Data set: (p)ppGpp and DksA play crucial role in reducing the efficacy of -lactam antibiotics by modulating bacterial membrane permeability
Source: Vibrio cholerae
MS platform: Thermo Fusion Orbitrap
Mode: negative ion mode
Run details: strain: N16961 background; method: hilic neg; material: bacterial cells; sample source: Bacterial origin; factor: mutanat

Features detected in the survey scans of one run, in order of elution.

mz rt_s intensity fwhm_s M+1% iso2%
554.6101 1288 7.9e3 78 - -
169.8771 1288 7.2e3 41 - -
566.5895 1288 6.2e3 46 - -
534.5890 1288 5.0e3 55 - -
510.6017 1288 4.9e3 28 - -
610.5188 1288 4.8e3 14 - -
380.7026 1289 9.7e3 105 - -
496.6332 1289 8.5e3 66 - -
396.6767 1291 1.8e4 87 - -
472.6066 1291 1.5e4 96 - -
376.7134 1291 8.7e3 94 - -
474.6041 1291 7.9e3 90 - -
93.0092 1291 4.7e3 28 - -
127.0011 1293 4.4e4 48 - -
468.6121 1293 9.4e3 89 - -
516.7010 1293 6.5e3 16 - -
586.5293 1293 4.8e3 69 - -
382.7001 1295 7.3e3 119 - -
154.9472 1295 5.8e3 69 - -
674.4394 1295 5.1e3 30 - -
209.8536 1295 4.6e3 12 - -
108.0214 1296 7.6e3 35 - -
202.9604 1296 5.1e3 23 - -
341.7501 1296 4.5e3 28 - -
572.5815 1298 7.4e3 48 - -
225.1861 1298 6.3e3 57 - -
88.0038 1298 5.5e3 51 - -
100.9645 1298 5.3e3 138 - -
344.9312 1298 5.1e3 50 - -
458.6590 1298 5.0e3 14 - -
552.6132 1300 8.3e3 74 - -
492.6566 1300 7.1e3 74 - -
101.9807 1302 6.1e3 74 - -
340.7729 1302 5.7e3 129 - -
398.6741 1303 1.4e4 101 - -
666.4808 1303 6.1e3 39 - -
343.7420 1303 5.2e3 64 - -
594.6286 1303 4.6e3 12 - -
127.0011 1305 5.4e4 14 - -
464.5938 1305 1.3e4 71 - -
546.5393 1305 1.1e4 101 - -
568.5865 1305 8.3e3 57 - -
456.6325 1307 8.9e3 89 - -
458.6301 1307 6.2e3 28 - -
296.9189 1307 6.2e3 67 - -
466.5910 1309 5.3e3 67 - -
682.4541 1309 5.2e3 16 - -
570.5840 1311 8.0e3 57 - -
658.4664 1311 7.3e3 82 - -
398.7315 1311 6.6e3 106 - -
532.5627 1311 5.4e3 66 - -
542.5448 1312 5.8e3 71 - -
296.7598 1314 1.2e4 122 - -
187.0975 1314 5.5e3 18 - -
588.5246 1314 4.8e3 34 - -
201.8020 1316 1.1e4 59 - -
85.9994 1316 4.7e3 32 - -
97.0405 1316 4.5e3 43 - -
602.5012 1318 9.1e3 59 - -
354.8202 1318 6.7e3 83 - -
266.8719 1318 5.1e3 27 - -
113.0242 1318 4.7e3 27 - -
752.3639 1319 6.3e3 82 - -
544.5997 1319 5.7e3 21 - -
452.6376 1325 5.2e3 14 - -
108.0214 1327 6.2e3 21 - -
332.7730 1327 5.9e3 21 - -
344.9312 1327 4.5e3 21 - -
199.8050 1328 4.7e4 74 - -
193.8156 1328 5.7e3 60 - -
470.6667 1328 5.4e3 85 - -
164.0208 1328 4.5e3 20 - -
338.8462 1330 4.7e3 18 - -
169.8769 1334 5.7e3 12 - -
267.2331 1334 4.9e3 34 - -
770.3343 1334 4.6e3 37 - -
291.0275 1335 5.1e3 53 - -
108.0214 1337 8.4e3 37 - -
647.4408 1337 5.5e3 12 - -
206.1632 1337 4.5e3 35 - -
538.5259 1339 1.0e4 66 - -
93.0092 1339 4.6e3 37 - -
176.8433 1341 4.7e3 30 - -
534.5318 1343 5.1e3 21 - -
169.8769 1344 7.0e3 11 - -
80.9166 1344 5.3e3 27 - -
358.8335 1344 4.9e3 18 - -
450.6171 1346 5.7e3 92 - -
306.8534 1346 4.8e3 60 - -
430.7685 1346 4.7e3 25 - -
125.9287 1348 4.5e3 48 - -
828.2943 1350 8.3e3 20 - -
668.4197 1350 5.9e3 44 - -
158.8466 1350 5.0e3 14 - -
132.9542 1353 4.9e3 20 - -
99.0068 1353 4.8e3 16 - -
746.3452 1358 5.1e3 18 - -
113.0242 1360 4.7e3 18 - -
433.6487 1362 6.1e3 43 - -
332.7732 1362 4.5e3 16 - -
647.4407 1364 4.9e3 16 - -
169.8770 1366 7.3e3 23 - -
646.4427 1369 5.1e3 12 - -
142.0508 1369 4.8e3 18 - -
